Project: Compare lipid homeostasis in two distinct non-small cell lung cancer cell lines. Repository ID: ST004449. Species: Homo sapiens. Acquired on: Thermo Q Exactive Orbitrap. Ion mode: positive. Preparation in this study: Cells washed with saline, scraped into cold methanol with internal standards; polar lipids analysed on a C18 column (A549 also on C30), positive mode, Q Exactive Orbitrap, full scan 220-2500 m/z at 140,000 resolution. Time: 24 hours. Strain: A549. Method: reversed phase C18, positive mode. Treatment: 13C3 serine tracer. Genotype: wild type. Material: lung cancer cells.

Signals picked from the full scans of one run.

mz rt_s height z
734.6648 62 2.3e6 -
652.6617 62 1.9e6 -
622.7416 62 1.6e6 -
538.7414 63 2.9e6 -
360.8710 63 2.9e6 -
480.7826 63 2.9e6 -
458.8481 63 2.8e6 -
476.7885 63 2.7e6 -
866.7549 63 2.7e6 -
616.7503 63 2.7e6 -
596.6999 63 2.6e6 -
816.6677 63 2.6e6 -
698.7537 63 2.5e6 -
454.7409 63 2.5e6 -
610.8748 63 2.5e6 -
258.8178 63 2.4e6 -
528.8714 63 2.4e6 -
436.8008 63 2.3e6 -
876.6233 63 2.3e6 -
398.7793 63 2.2e6 -
302.0738 63 2.2e6 -
780.7561 63 2.2e6 -
261.1308 63 2.2e6 -
207.0143 63 2.1e6 -
304.9095 63 2.1e6 -
900.6684 63 2.0e6 -
844.7078 63 2.0e6 -
600.8073 63 1.9e6 -
820.6627 63 1.9e6 -
762.7035 63 1.9e6 -
518.8041 63 1.9e6 -
540.8513 63 1.9e6 -
898.6702 63 1.8e6 -
680.7005 63 1.7e6 -
576.7626 63 1.7e6 -
740.7689 63 1.7e6 -
924.7128 63 1.7e6 -
634.7215 63 1.7e6 -
434.8037 63 1.7e6 -
658.7661 63 1.7e6 -
922.7150 63 1.6e6 -
798.7277 63 1.6e6 -
862.7593 63 1.6e6 -
338.8237 63 1.6e6 -
716.7250 63 1.5e6 -
494.7594 63 1.5e6 -
704.7454 63 1.5e6 -
786.7489 63 1.5e6 -
444.0982 63 1.4e6 -
516.8067 63 1.4e6 -
646.7862 63 1.4e6 -
636.7186 63 1.4e6 -
902.6663 63 1.4e6 -
718.7221 63 1.3e6 -
660.7646 63 1.3e6 -
728.7898 63 1.2e6 -
438.7979 63 1.2e6 -
800.7260 63 1.2e6 -
776.6809 63 1.2e6 -
868.7528 63 1.2e6 -
574.7657 63 1.1e6 -
305.1568 63 1.1e6 -
462.8423 63 1.1e6 -
742.7678 63 1.1e6 -
980.6744 63 1.1e6 -
578.7600 63 1.1e6 -
738.7716 63 1.1e6 -
656.7685 63 1.1e6 -
520.8010 63 1.1e6 -
810.7931 63 1.0e6 -
453.0232 63 1.0e6 -
273.0431 63 1.0e6 -
684.8085 63 9.8e5 -
858.6837 63 9.6e5 -
834.6387 63 9.2e5 -
588.8273 63 7.7e5 -
670.8311 63 7.3e5 -
318.8863 63 7.3e5 -
888.8016 64 2.9e6 -
526.1013 64 2.7e6 -
617.0297 64 2.6e6 -
437.0493 64 2.5e6 -
535.0264 64 2.3e6 -
542.8485 64 2.2e6 -
765.0626 64 2.0e6 -
622.8544 64 2.0e6 -
595.9756 64 1.9e6 -
682.8107 64 1.9e6 -
890.7991 64 1.8e6 -
349.9657 64 1.7e6 -
970.8051 64 1.7e6 -
295.0250 64 1.6e6 -
598.8099 64 1.6e6 -
886.8035 64 1.6e6 -
946.7601 64 1.5e6 -
402.8865 64 1.5e6 -
513.9723 64 1.5e6 -
822.7722 64 1.5e6 -
680.8128 64 1.4e6 -
328.9537 64 1.3e6 -
948.7579 64 1.3e6 -
880.7310 64 1.2e6 -
342.0302 64 1.2e6 -
824.7702 64 1.2e6 -
415.9948 64 1.1e6 -
541.0346 64 1.1e6 -
459.0312 64 1.1e6 -
1028.7633 64 1.0e6 -
317.9969 64 1.0e6 -
251.9887 64 1.0e6 -
560.0076 64 9.9e5 -
602.8046 64 9.8e5 -
766.8111 64 9.5e5 -
490.0621 64 9.2e5 -
588.0395 64 8.8e5 -
227.0500 64 8.7e5 -
699.0330 64 8.5e5 -
912.8463 65 2.8e6 -
497.9976 65 2.8e6 -
858.9916 65 2.6e6 -
683.0586 65 2.5e6 -
544.0344 65 2.4e6 -
774.8813 65 2.4e6 -
624.8515 65 2.2e6 -
400.8895 65 2.2e6 -
764.8137 65 2.2e6 -
910.8487 65 2.0e6 -
692.8776 65 2.0e6 -
470.9123 65 1.9e6 -
662.0051 65 1.9e6 -
706.8544 65 1.9e6 -
846.8163 65 1.9e6 -
462.0311 65 1.7e6 -
545.0182 65 1.7e6 -
856.8861 65 1.6e6 -
572.0654 65 1.6e6 -
762.8154 65 1.5e6 -
271.9646 65 1.5e6 -
914.8446 65 1.4e6 -
634.9192 65 1.3e6 -
940.9964 65 1.3e6 -
552.9162 65 1.3e6 -
847.0650 65 1.2e6 -
844.8179 65 1.1e6 -
324.0404 65 1.1e6 -
904.7755 65 1.1e6 -
994.8508 65 1.0e6 -
213.0222 65 1.0e6 -
972.8029 65 1.0e6 -
744.0083 65 9.9e5 -
708.0408 65 9.1e5 -
531.9118 65 8.8e5 -
626.0371 65 8.5e5 -
928.8199 65 8.1e5 -
1023.0017 65 7.7e5 -
826.0104 65 6.6e5 -
564.8959 66 2.9e6 -
810.9035 66 2.7e6 -
646.8983 66 2.7e6 -
788.8576 66 2.4e6 -
934.8931 66 2.3e6 -
958.9384 66 2.2e6 -
936.8910 66 2.2e6 -
566.8929 66 2.2e6 -
648.8959 66 2.1e6 -
704.8569 66 2.0e6 -
786.8597 66 2.0e6 -
426.9310 66 1.9e6 -
214.0062 66 1.9e6 -
960.9359 66 1.7e6 -
870.8602 66 1.6e6 -
730.8993 66 1.5e6 -
555.9561 66 1.5e6 -
278.8991 66 1.4e6 -
868.8630 66 1.4e6 -
517.9736 66 1.4e6 -
342.9309 66 1.3e6 -
668.0843 66 1.3e6 -
798.9274 66 1.2e6 -
431.9958 66 1.1e6 -
331.0018 66 1.1e6 -
473.9535 66 1.1e6 -
640.9537 66 1.0e6 -
1089.0303 66 9.7e5 -
599.9770 66 8.6e5 -
552.9664 66 8.5e5 -
316.0272 66 8.1e5 -
390.0511 66 7.6e5 -
210.0501 66 7.2e5 -
709.0234 66 7.1e5 -
498.8667 66 6.8e5 -
834.9473 66 2.7e6 -
586.0809 66 2.6e6 -
464.9523 66 2.1e6 -
542.0183 66 2.0e6 -
982.9824 66 2.0e6 -
328.0353 66 1.9e6 -
504.0779 66 1.8e6 -
812.9020 66 1.8e6 -
916.9517 66 1.7e6 -
